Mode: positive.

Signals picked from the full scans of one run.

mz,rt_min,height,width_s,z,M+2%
338.354,15.58,1.7e2,4,-,-
243.896,15.64,6.5e1,4,-,-
141.986,15.64,6.1e1,5,-,-
338.350,15.67,1.9e2,8,1,-
406.337,15.67,9.2e1,5,1,-
564.552,15.67,6.1e1,5,-,-
143.965,15.69,6.4e1,4,-,-
841.538,15.71,6.4e1,4,1,-
763.455,15.72,6.5e1,4,-,-
184.992,15.73,7.7e1,27,-,-
566.580,15.73,6.7e1,4,-,-
395.235,15.78,8.9e1,5,-,-
143.967,15.78,6.0e1,19,-,-
590.578,15.81,5.9e1,16,-,-
606.602,15.85,6.1e1,6,-,-
578.576,15.86,6.0e1,21,-,-
564.560,15.90,6.4e1,33,1,-
580.588,15.91,6.5e1,11,-,-
604.592,15.91,6.3e1,19,-,-
284.305,15.95,2.4e2,5,-,-
580.593,15.96,6.6e1,10,-,-
566.569,15.96,5.8e1,5,-,-
310.314,16.02,1.1e3,3,-,-
564.561,16.02,6.1e1,36,-,-
550.543,16.02,6.1e1,17,-,-
311.324,16.02,2.8e2,5,-,-
338.354,16.02,7.0e1,10,-,-
594.607,16.04,6.0e1,18,-,-
618.613,16.04,5.8e1,4,-,-
552.558,16.05,7.2e1,11,-,-
592.593,16.10,5.9e1,9,-,-
606.605,16.11,6.5e1,17,-,-
566.572,16.12,6.6e1,20,-,-
336.336,16.17,2.5e2,4,-,-
594.609,16.17,5.9e1,6,-,-
580.590,16.18,6.7e1,23,-,-
338.349,16.18,7.4e1,6,-,-
144.989,16.21,7.8e1,30,-,-
606.608,16.21,6.5e1,17,-,-
338.356,16.22,6.0e1,5,-,-
550.548,16.23,6.2e1,4,-,-
633.160,16.25,6.7e1,2,-,-
592.593,16.28,5.9e1,12,-,-
568.588,16.32,6.0e1,5,-,-
144.988,16.34,8.3e1,10,-,-
338.353,16.38,6.4e1,12,1,-
610.201,16.42,8.5e1,12,-,-
144.989,16.51,8.4e1,27,-,-
101.075,16.62,1.6e2,80,-,-
413.276,16.65,7.3e2,4,1,-
149.029,16.65,1.8e2,4,-,-
803.555,16.65,1.4e2,3,1,-
436.357,16.65,5.9e1,3,-,-
391.296,16.66,5.9e2,4,1,-
279.170,16.66,9.2e1,3,-,-
393.306,16.68,2.5e2,4,-,-
371.327,16.68,6.6e1,5,-,-
536.180,16.79,1.2e2,6,1,34
340.366,16.98,2.0e2,5,-,-
339.347,16.99,1.4e3,3,-,-
675.690,16.99,4.0e2,3,1,15
250.186,16.99,2.8e2,4,1,-
338.793,16.99,1.7e2,2,-,-
228.204,16.99,1.5e2,3,-,-
266.182,16.99,1.3e2,4,-,-
338.875,16.99,1.1e2,2,-,-
406.338,16.99,9.5e1,4,-,-
312.336,17.01,1.2e2,3,-,-
632.619,17.06,6.0e1,5,-,-
634.642,17.09,6.2e1,12,-,-
763.534,17.10,1.7e2,6,-,-
554.576,17.10,6.1e1,8,-,-
750.535,17.11,4.7e2,5,1,18
764.548,17.11,3.0e2,5,1,-
708.523,17.11,2.0e2,5,-,-
685.449,17.11,1.9e2,6,1,-
742.510,17.11,1.8e2,5,1,19
663.466,17.11,1.7e2,6,1,-
694.513,17.11,8.7e1,5,-,-
622.628,17.11,6.6e1,11,1,-
604.579,17.11,6.5e1,4,-,-
709.537,17.11,1.0e2,3,-,-
606.615,17.11,6.0e1,7,-,-
636.656,17.11,5.8e1,5,-,-
604.590,17.13,6.2e1,12,-,-
580.592,17.14,6.2e1,8,-,-
596.624,17.14,5.8e1,8,-,-
608.622,17.17,6.8e1,16,-,-
592.593,17.17,6.8e1,8,-,-
580.583,17.17,6.7e1,6,-,-
650.669,17.18,6.2e1,8,-,-
594.600,17.18,6.2e1,3,-,-
566.573,17.19,6.1e1,11,-,-
608.613,17.20,7.3e1,4,-,-
632.618,17.20,5.9e1,6,-,-
648.642,17.21,6.1e1,10,-,-
578.577,17.22,7.0e1,10,-,-
618.605,17.22,6.5e1,11,-,-
596.610,17.22,6.2e1,10,-,-
604.582,17.24,6.4e1,4,-,-
568.588,17.24,6.3e1,7,-,-
636.642,17.31,6.2e1,6,-,-
646.632,17.31,6.0e1,23,-,-
594.600,17.33,7.5e1,13,-,-
606.604,17.38,6.9e1,27,-,-
608.619,17.38,6.8e1,7,-,-
636.644,17.39,7.1e1,9,-,-
578.573,17.41,6.9e1,20,-,-
622.636,17.41,6.8e1,20,-,-
634.640,17.41,6.7e1,10,-,-
582.600,17.42,6.6e1,9,-,-
564.557,17.42,6.0e1,28,-,-
592.598,17.43,6.8e1,4,-,-
580.591,17.46,7.4e1,17,-,-
592.588,17.47,6.1e1,13,-,-
648.645,17.50,6.7e1,17,-,-
606.598,17.50,7.2e1,5,-,-
608.618,17.52,6.3e1,9,-,-
596.617,17.52,6.0e1,2,-,-
636.652,17.54,7.3e1,7,-,-
338.351,17.58,6.4e1,16,1,-
650.665,17.58,6.0e1,8,-,-
171.191,17.59,2.0e2,3,1,-
103.961,17.59,1.1e2,15,-,-
102.132,17.59,8.8e1,8,-,-
100.116,17.59,8.6e1,4,-,-
144.987,17.60,3.3e2,15,-,-
636.640,17.62,5.9e1,3,-,-
430.929,17.64,1.2e2,6,-,-
158.973,17.64,9.7e1,8,-,-
362.940,17.65,7.4e1,8,-,-
226.960,17.66,1.7e2,10,-,-
265.974,17.66,7.3e1,10,-,-
606.604,17.66,6.7e1,14,-,-
498.917,17.66,6.1e1,8,-,-
608.610,17.67,6.9e1,4,-,-
634.635,17.68,6.5e1,6,-,-
622.630,17.72,8.3e1,4,-,-
604.589,17.72,6.2e1,15,-,-
632.607,17.73,7.4e1,5,-,-
620.612,17.73,6.4e1,9,-,-
578.571,17.73,6.3e1,9,-,-
620.620,17.74,7.7e1,4,-,-
594.605,17.74,7.0e1,21,-,-
566.565,17.75,7.0e1,6,1,-
634.630,17.75,6.7e1,4,-,-
576.557,17.75,6.2e1,11,-,-
610.630,17.75,6.1e1,16,-,-
590.565,17.76,6.3e1,7,-,-
648.646,17.77,6.5e1,10,-,-
146.987,17.79,1.7e2,16,-,-
490.828,17.81,8.8e2,2,1,-
453.796,17.81,5.3e2,3,-,-
449.800,17.81,4.2e2,3,-,-
486.836,17.81,1.9e2,3,-,-
467.818,17.81,1.5e2,3,-,-
149.959,17.82,3.6e2,2,-,-
151.957,17.82,2.3e2,2,-,-
153.957,17.82,1.5e2,3,-,-
102.512,17.82,8.5e1,2,-,-
190.989,17.82,7.1e1,3,-,-
462.835,17.82,5.9e1,2,-,-
421.812,17.83,1.0e2,3,-,-
303.896,17.83,1.0e2,10,-,-
270.900,17.83,1.1e2,5,-,-
242.896,17.84,1.2e2,6,-,-
201.016,17.84,1.0e2,7,-,-
282.923,17.87,1.0e2,5,-,-
241.892,17.88,4.9e2,6,-,-
254.923,17.88,6.4e1,6,-,-
131.935,17.88,1.2e2,4,-,-
172.965,17.88,1.1e2,4,-,-
213.897,17.88,8.5e1,5,-,-
182.989,17.92,2.5e2,6,-,-
154.999,17.92,2.1e2,15,-,-
110.023,17.94,2.2e2,17,-,-
130.973,17.94,1.9e2,22,-,-
158.968,17.94,3.1e2,19,-,-
186.965,17.94,1.1e2,10,-,-
287.904,17.94,8.4e1,2,-,-
182.991,17.95,2.4e2,11,-,-
128.958,17.95,1.5e2,19,-,-
453.797,17.95,5.8e1,11,-,-
147.975,17.99,6.3e1,14,-,-
142.969,17.99,7.6e1,30,-,-
141.961,18.01,7.2e2,49,-,-
258.897,18.01,1.7e2,5,-,-
363.805,18.03,7.9e1,8,-,-
113.966,18.04,5.9e2,26,-,-
258.895,18.05,1.7e2,25,-,-
114.973,18.06,6.9e1,23,-,-
287.900,18.08,1.2e2,16,-,-
139.972,18.08,8.8e1,26,-,-
186.964,18.08,7.5e1,5,-,-
159.976,18.08,6.8e1,16,-,-
363.801,18.10,7.0e1,14,-,-
246.872,18.10,1.9e2,20,-,-
182.991,18.19,9.0e1,7,-,-
182.986,18.30,6.1e1,3,-,-
155.007,18.34,6.0e1,8,-,-
